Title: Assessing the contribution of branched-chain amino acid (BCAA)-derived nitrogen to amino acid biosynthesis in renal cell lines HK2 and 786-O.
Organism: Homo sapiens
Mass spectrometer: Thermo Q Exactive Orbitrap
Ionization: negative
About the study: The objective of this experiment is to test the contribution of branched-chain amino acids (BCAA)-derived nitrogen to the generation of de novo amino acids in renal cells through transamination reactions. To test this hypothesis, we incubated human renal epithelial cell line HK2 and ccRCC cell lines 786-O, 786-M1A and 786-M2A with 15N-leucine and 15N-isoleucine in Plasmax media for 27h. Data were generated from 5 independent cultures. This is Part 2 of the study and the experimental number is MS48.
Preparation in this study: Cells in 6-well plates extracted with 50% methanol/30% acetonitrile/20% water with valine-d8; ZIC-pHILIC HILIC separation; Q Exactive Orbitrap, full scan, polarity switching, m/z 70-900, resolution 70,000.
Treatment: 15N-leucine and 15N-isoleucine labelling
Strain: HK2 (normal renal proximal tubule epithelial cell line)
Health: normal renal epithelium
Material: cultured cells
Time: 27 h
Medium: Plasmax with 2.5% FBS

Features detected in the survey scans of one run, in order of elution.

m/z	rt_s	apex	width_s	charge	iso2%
231.027	712	6.9e4	9	-	-
135.018	714	7.7e5	4	-	-
188.939	714	1.3e5	13	-	-
334.895	714	1.2e5	9	-	-
132.993	714	1.1e5	16	-	-
294.903	714	1.1e5	9	-	-
328.878	714	9.2e4	11	-	-
219.186	714	8.1e4	9	-	-
400.867	714	6.8e4	9	-	-
157.123	715	1.1e6	87	-	-
88.040	715	5.2e5	64	-	-
355.040	715	2.0e5	9	-	-
262.907	715	1.4e5	10	-	-
94.993	715	1.4e5	14	-	-
116.959	715	9.7e4	20	-	-
377.022	715	9.4e4	5	-	-
235.991	716	9.4e4	6	-	-
454.570	716	6.6e4	6	-	-
105.055	716	6.3e4	11	-	-
267.957	716	5.8e4	6	-	-
217.991	717	3.7e5	6	-	-
236.987	717	3.2e5	9	-	-
80.012	717	2.8e5	86	-	-
154.996	717	2.7e5	9	-	-
115.007	717	8.7e4	11	-	-
155.071	717	8.4e4	28	-	-
121.065	717	7.5e4	34	-	-
201.986	717	7.0e4	10	-	-
266.087	717	7.0e4	13	-	-
112.051	719	3.7e5	72	-	-
384.956	719	2.7e5	9	-	-
251.164	719	2.1e5	22	-	-
289.017	720	1.0e6	4	-	-
215.936	720	2.4e5	11	-	-
87.008	720	2.2e5	19	-	-
224.915	720	1.5e5	5	-	-
161.993	720	1.2e5	11	-	-
308.991	721	9.7e5	5	-	-
331.947	721	9.5e5	6	-	-
386.968	721	2.7e5	4	-	-
232.939	721	2.7e5	6	-	-
261.108	721	1.7e5	9	-	-
115.920	721	1.3e5	18	-	-
314.964	721	9.6e4	5	-	-
153.071	721	9.2e4	63	-	-
133.000	722	4.9e5	8	-	-
274.024	722	4.3e5	8	-	-
272.946	722	2.6e5	5	-	-
125.900	722	2.4e5	19	-	-
149.097	722	1.4e5	29	-	-
221.946	722	9.6e4	10	-	-
308.968	724	1.4e5	5	-	-
254.936	724	1.1e5	5	-	-
357.947	724	1.0e5	13	-	-
223.028	724	9.1e4	64	-	-
203.067	724	6.6e4	7	-	-
141.009	724	6.6e4	14	-	-
129.092	725	6.9e5	82	1	-
238.976	725	4.0e5	5	-	-
259.970	725	1.7e5	13	-	-
326.988	725	9.5e4	6	-	-
335.965	725	9.2e4	10	-	-
196.928	725	9.1e4	14	-	-
264.160	725	8.1e4	8	-	-
84.009	726	7.0e5	25	-	-
114.056	726	4.0e5	73	-	-
237.988	727	9.1e5	15	-	-
96.965	727	5.8e5	13	-	-
115.040	727	2.8e5	132	-	-
136.949	727	1.9e5	54	-	-
144.111	727	1.6e5	68	-	-
176.926	727	1.6e5	6	-	-
180.899	727	1.3e5	8	-	-
171.847	727	1.2e5	65	-	-
308.005	727	8.3e4	9	-	-
427.017	729	4.3e5	27	-	-
96.978	729	3.6e5	9	-	-
319.036	729	3.5e5	13	-	-
152.986	729	2.1e5	14	-	-
219.977	729	1.0e5	5	-	-
216.980	729	1.0e5	5	-	-
328.967	729	9.7e4	6	-	-
201.975	729	8.2e4	28	-	-
259.021	730	3.6e5	13	-	-
205.159	730	1.7e5	15	-	-
220.899	730	1.2e5	24	-	-
145.050	730	8.9e4	19	-	-
433.941	730	8.5e4	10	-	-
356.998	731	1.6e5	10	-	-
238.910	731	1.6e5	27	-	-
280.035	731	1.5e5	11	-	-
158.126	731	1.5e5	13	-	-
706.810	731	1.5e5	11	-	-
176.959	731	1.3e5	23	-	-
624.799	731	1.2e5	34	-	-
132.946	731	1.0e5	9	-	-
406.033	731	8.2e4	15	-	-
194.955	733	4.6e5	10	-	-
356.861	733	2.2e5	19	-	-
156.936	733	1.5e5	13	-	-
256.917	733	1.4e5	16	-	-
276.894	733	1.2e5	24	-	-
444.828	733	9.8e4	11	-	-
136.962	734	9.3e5	38	-	-
510.858	734	6.4e5	28	-	-
232.893	734	4.4e5	29	-	-
352.889	734	2.2e5	19	-	-
523.997	734	2.0e5	14	-	-
221.181	734	1.9e5	13	-	-
185.902	734	1.9e5	15	-	-
436.826	734	1.7e5	13	-	-
272.923	734	1.4e5	13	-	-
332.890	734	1.3e5	13	-	-
232.902	734	9.6e4	29	-	-
237.901	734	9.0e4	18	-	-
152.927	735	1.0e6	67	-	-
294.927	735	4.3e5	34	-	-
255.912	735	3.6e5	19	-	-
474.811	735	2.9e5	16	-	-
534.803	735	2.7e5	18	-	-
308.057	735	2.5e5	33	-	-
189.003	735	2.1e5	14	-	-
432.855	735	2.1e5	15	-	-
586.852	735	2.1e5	13	-	-
652.755	735	1.7e5	9	-	-
316.868	735	1.6e5	18	-	-
398.885	735	9.1e4	9	-	-
543.029	735	9.0e4	6	-	-
488.876	736	5.7e5	29	-	-
176.943	736	3.5e5	29	-	-
189.051	736	2.6e5	11	-	-
330.869	736	2.5e5	27	-	-
608.835	736	2.5e5	34	-	-
572.788	736	1.4e5	11	-	-
728.792	736	1.4e5	43	-	-
315.879	736	1.3e5	20	-	-
730.756	736	1.3e5	9	-	-
176.911	736	1.3e5	24	-	-
526.822	736	1.2e5	15	-	-
223.133	736	1.1e5	29	-	-
454.812	736	1.1e5	10	-	-
394.845	738	5.8e5	24	-	-
180.951	738	5.0e5	45	-	-
176.927	738	4.9e5	16	-	-
454.837	738	1.8e5	20	-	-
632.780	738	1.4e5	18	-	-
374.845	738	1.1e5	11	-	-
294.905	738	1.1e5	15	-	-
404.052	738	9.9e4	16	-	-
218.932	738	9.7e4	17	-	-
416.841	738	7.3e4	10	-	-
198.917	739	8.6e5	32	-	-
610.798	739	6.1e5	27	-	-
252.924	739	3.5e5	40	-	-
194.918	739	2.7e5	30	-	-
176.942	739	2.3e5	29	-	-
428.846	739	1.8e5	14	-	-
415.845	739	1.6e5	17	-	-
128.035	739	1.6e5	295	-	-
176.950	739	1.5e5	15	-	-
513.822	739	1.3e5	24	-	-
140.976	739	1.1e5	6	-	-
75.008	739	9.9e4	13	-	-
199.133	739	9.1e4	13	-	-
535.035	740	2.8e5	14	-	-
296.868	740	1.5e5	15	-	-
176.913	740	9.6e4	20	-	-
187.900	740	9.1e4	10	-	-
392.904	740	8.4e4	16	-	-
412.869	740	7.0e4	10	-	-
234.913	741	3.4e5	24	-	-
175.946	741	3.4e5	38	-	-
256.909	741	2.5e5	19	-	-
292.916	741	2.4e5	29	-	-
214.882	741	1.4e5	18	-	-
611.143	741	8.4e4	20	-	-
161.045	741	8.0e4	10	-	-
266.967	743	5.8e5	16	-	-
80.965	744	2.2e5	37	-	-
289.032	744	1.3e5	16	-	-
293.927	744	1.1e5	28	-	-
96.984	744	1.1e5	5	-	-
93.019	744	1.1e5	10	-	-
514.822	744	1.1e5	14	-	-
392.857	744	8.3e4	6	-	-
200.943	744	7.3e4	14	-	-
97.048	744	6.6e4	14	-	-
194.915	745	1.4e5	29	-	-
241.011	745	1.3e5	9	-	-
338.988	745	1.0e5	16	-	-
402.994	747	6.9e5	10	-	-
414.885	747	7.3e4	5	-	-
668.813	747	7.1e4	13	-	-
282.019	748	5.9e5	10	2	-
587.029	748	2.8e5	10	-	-
685.005	748	1.7e5	10	-	-
176.032	748	1.3e5	10	-	-
663.022	748	1.2e5	10	-	-
93.019	748	9.5e4	6	-	-
403.991	748	7.8e4	6	-	-
